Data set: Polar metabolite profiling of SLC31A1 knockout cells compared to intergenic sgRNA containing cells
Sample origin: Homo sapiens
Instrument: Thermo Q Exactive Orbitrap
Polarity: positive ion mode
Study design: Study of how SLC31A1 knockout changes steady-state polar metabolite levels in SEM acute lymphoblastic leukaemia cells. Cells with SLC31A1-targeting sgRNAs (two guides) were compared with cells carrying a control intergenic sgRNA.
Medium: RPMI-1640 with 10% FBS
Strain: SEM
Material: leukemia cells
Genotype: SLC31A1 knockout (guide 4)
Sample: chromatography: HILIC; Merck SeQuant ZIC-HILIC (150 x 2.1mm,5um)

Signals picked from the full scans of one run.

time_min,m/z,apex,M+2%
3.23,157.170,6.8e5,-
3.23,211.108,4.8e5,-
3.23,172.054,4.6e5,-
3.23,177.077,4.3e5,-
3.23,214.107,2.7e5,-
3.25,269.113,1.3e6,-
3.25,154.044,3.3e5,-
3.25,327.118,2.3e5,-
3.27,184.108,8.9e5,-
3.27,224.055,7.5e5,-
3.27,142.620,5.5e5,-
3.27,210.040,3.4e5,-
3.27,114.068,3.0e5,-
3.27,256.129,2.9e5,-
3.27,284.076,2.4e5,-
3.29,242.066,9.0e5,-
3.29,108.044,8.0e5,-
3.29,288.107,3.9e5,-
3.29,271.129,3.5e5,-
3.29,184.084,3.4e5,-
3.29,693.991,2.7e5,-
3.29,206.092,2.3e5,-
3.29,284.124,2.2e5,-
3.29,181.061,2.2e5,-
3.31,158.081,1.7e6,-
3.31,152.071,1.3e6,-
3.31,498.879,1.2e6,-
3.31,204.123,4.9e5,-
3.31,215.055,4.5e5,-
3.31,271.092,4.2e5,-
3.31,253.118,4.1e5,-
3.31,155.045,3.6e5,-
3.31,80.049,2.8e5,-
3.31,236.103,2.6e5,-
3.31,280.081,2.6e5,-
3.31,164.034,2.3e5,-
3.33,286.092,4.6e5,-
3.33,137.035,3.6e5,-
3.33,238.118,3.3e5,-
3.33,631.027,3.0e5,-
